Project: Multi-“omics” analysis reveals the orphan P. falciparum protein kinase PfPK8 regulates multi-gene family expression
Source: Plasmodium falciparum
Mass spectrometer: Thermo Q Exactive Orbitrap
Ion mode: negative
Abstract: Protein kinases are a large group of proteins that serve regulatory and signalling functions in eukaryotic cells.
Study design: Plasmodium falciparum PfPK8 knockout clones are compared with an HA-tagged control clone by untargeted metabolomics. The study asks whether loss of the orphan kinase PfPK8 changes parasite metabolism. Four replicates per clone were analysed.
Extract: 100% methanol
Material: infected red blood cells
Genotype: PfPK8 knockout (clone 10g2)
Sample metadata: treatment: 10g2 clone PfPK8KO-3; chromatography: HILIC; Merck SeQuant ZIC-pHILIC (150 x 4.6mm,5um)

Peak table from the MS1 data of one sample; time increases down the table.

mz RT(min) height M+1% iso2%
469.195 15.45 7.7e4 - -
136.962 15.45 7.0e4 - -
180.952 15.45 6.7e4 - -
445.016 15.45 6.3e4 - -
136.950 15.45 6.1e4 - -
421.005 15.45 5.6e4 - -
216.928 15.46 4.7e5 - -
344.050 15.46 4.0e5 9 -
209.070 15.46 3.9e5 - -
254.913 15.46 3.7e5 - -
475.990 15.46 1.2e5 - -
388.077 15.46 9.0e4 - -
198.918 15.46 8.9e4 - -
307.047 15.46 8.8e4 - -
532.840 15.46 7.8e4 - -
378.013 15.46 7.3e4 - -
886.522 15.46 6.9e4 - -
630.817 15.46 6.9e4 - -
232.902 15.46 6.6e4 - -
317.040 15.46 6.5e4 - -
634.059 15.46 6.5e4 - -
308.058 15.46 6.5e4 - -
334.880 15.48 3.0e5 - -
424.966 15.48 2.4e5 - -
428.856 15.48 1.5e5 - -
330.880 15.48 1.1e5 - -
573.966 15.48 1.0e5 - -
442.028 15.48 8.9e4 - -
732.036 15.48 7.3e4 - -
510.858 15.50 3.9e5 - -
608.836 15.50 2.3e5 - -
236.903 15.50 1.5e5 - -
526.831 15.50 1.1e5 - -
314.958 15.50 9.2e4 - -
432.857 15.50 7.2e4 - -
152.986 15.50 7.2e4 - -
671.944 15.50 6.0e4 - -
522.943 15.50 5.7e4 - -
152.927 15.50 5.3e4 - -
133.006 15.51 1.8e5 - -
605.956 15.51 1.0e5 - -
358.126 15.51 9.2e4 - -
703.935 15.51 6.6e4 - -
216.981 15.51 6.0e4 - -
112.993 15.53 2.0e5 - -
706.813 15.53 1.4e5 - -
624.807 15.53 9.1e4 - -
480.982 15.53 8.8e4 - -
105.936 15.53 7.7e4 - -
474.184 15.55 1.6e5 - -
507.979 15.55 1.2e5 - -
325.184 15.55 7.9e4 - -
572.162 15.55 7.5e4 - -
909.904 15.55 7.3e4 - -
902.765 15.56 5.2e4 - -
880.785 15.58 3.8e5 - -
292.951 15.58 3.3e5 - -
312.025 15.58 3.1e5 - -
176.949 15.58 3.0e5 - -
292.968 15.58 2.9e5 - -
176.957 15.58 2.7e5 - -
978.764 15.58 1.8e5 - -
210.962 15.58 1.6e5 - -
435.119 15.58 1.4e5 - -
1085.255 15.58 5.5e4 - -
791.322 15.60 2.7e5 - -
843.865 15.60 2.1e5 - -
490.881 15.60 2.1e5 - -
112.977 15.60 1.9e5 - -
696.899 15.60 1.9e5 - -
615.976 15.60 1.8e5 - -
708.965 15.60 1.8e5 - -
610.989 15.60 1.8e5 - -
892.854 15.60 1.7e5 - -
390.847 15.60 1.3e5 - -
328.968 15.60 1.2e5 - -
806.941 15.60 1.1e5 - -
588.859 15.60 1.0e5 - -
417.032 15.60 6.1e4 - -
513.011 15.61 2.6e5 - -
941.844 15.61 1.2e5 - -
990.829 15.61 1.1e5 - -
904.921 15.61 7.4e4 - -
298.859 15.61 7.1e4 - -
840.309 15.63 2.8e5 - -
794.876 15.63 1.7e5 - -
517.999 15.63 1.7e5 - -
938.289 15.63 1.3e5 - -
835.331 15.63 9.2e4 - -
713.952 15.63 5.8e4 - -
889.299 15.64 2.5e5 - -
196.895 15.64 1.6e5 - -
742.334 15.64 1.5e5 - -
360.141 15.64 1.5e5 - -
153.092 15.64 5.8e4 - -
1076.740 15.64 5.4e4 - -
176.952 15.66 5.1e5 - -
356.999 15.66 3.1e5 - -
902.306 15.66 1.7e5 - -
142.975 15.66 1.2e5 - -
279.233 15.66 9.7e4 - -
166.975 15.66 9.3e4 - -
458.119 15.66 8.9e4 - -
176.920 15.67 4.7e5 - -
804.330 15.67 2.8e5 - -
202.012 15.67 2.1e5 - -
853.317 15.67 1.9e5 - -
951.295 15.67 1.1e5 - -
755.341 15.69 1.7e5 - -
825.850 15.71 4.9e5 - -
133.025 15.71 4.8e5 - -
923.828 15.71 3.5e5 - -
96.958 15.71 3.2e5 - -
1021.804 15.71 1.2e5 - -
972.816 15.71 1.2e5 - -
194.981 15.71 9.8e4 - -
454.976 15.71 9.5e4 - -
874.837 15.73 2.0e5 - -
776.861 15.73 1.7e5 - -
994.337 15.73 1.5e5 - -
945.348 15.73 1.4e5 - -
129.092 15.73 8.9e4 - -
555.865 15.73 8.5e4 - -
966.869 15.74 3.2e5 - -
749.396 15.74 2.0e5 - -
896.361 15.74 1.9e5 - -
847.373 15.74 1.7e5 - -
307.115 15.74 1.2e5 - -
473.189 15.74 9.8e4 - -
416.190 15.74 7.8e4 - -
533.924 15.74 6.9e4 - -
928.872 15.74 6.3e4 - -
408.108 15.74 5.9e4 - -
269.249 15.74 5.7e4 - -
868.893 15.76 4.6e5 - -
219.978 15.76 3.3e5 - -
540.206 15.76 2.3e5 27 -
700.407 15.76 1.7e5 - -
98.967 15.76 1.0e5 - -
246.146 15.76 1.0e5 - -
1015.860 15.76 9.7e4 - -
141.009 15.76 8.8e4 - -
749.854 15.76 7.9e4 - -
1058.900 15.76 7.5e4 - -
651.419 15.76 7.1e4 - -
738.866 15.76 6.1e4 - -
1009.911 15.77 2.2e5 - -
798.383 15.77 2.2e5 - -
819.904 15.77 1.9e5 - -
917.880 15.77 1.6e5 - -
1064.847 15.77 1.5e5 - -
1107.887 15.77 1.3e5 - -
1037.380 15.77 1.3e5 - -
890.414 15.77 1.3e5 - -
168.991 15.77 1.2e5 - -
939.402 15.77 1.2e5 - -
960.923 15.77 1.0e5 - -
999.380 15.77 6.1e4 - -
1205.863 15.77 6.1e4 - -
911.935 15.79 4.6e5 9 -
133.004 15.79 3.1e5 - -
721.927 15.79 2.3e5 - -
386.016 15.79 2.0e5 - -
1052.954 15.79 1.6e5 - -
988.392 15.79 8.6e4 - -
266.968 15.79 7.6e4 - -
988.852 15.79 6.3e4 - -
1080.422 15.79 6.0e4 - -
119.050 15.79 6.0e4 - -
476.984 15.80 2.5e5 - -
841.426 15.80 1.3e5 - -
982.444 15.80 6.6e4 - -
1150.928 15.80 6.3e4 - -
269.599 15.80 6.2e4 - -
933.457 15.80 5.7e4 - -
638.183 15.80 5.5e4 - -
950.394 15.80 5.2e4 - -
715.981 15.82 4.8e5 16 -
618.004 15.82 1.9e5 - -
792.437 15.82 1.4e5 - -
743.448 15.82 1.4e5 - -
862.946 15.82 8.8e4 - -
139.994 15.82 6.3e4 - -
764.970 15.82 6.1e4 - -
884.468 15.82 5.5e4 - -
835.474 15.82 5.4e4 - -
140.023 15.84 3.1e5 - -
140.003 15.84 2.4e5 - -
379.008 15.84 2.3e5 - -
954.977 15.84 2.1e5 - -
856.999 15.84 1.8e5 - -
759.023 15.84 1.2e5 - -
792.894 15.84 1.0e5 - -
835.936 15.84 8.2e4 - -
933.916 15.84 7.6e4 - -
890.871 15.84 7.0e4 - -
520.027 15.84 6.5e4 - -
311.169 15.84 6.3e4 - -
127.897 15.84 5.4e4 - -
852.416 15.84 5.2e4 - -
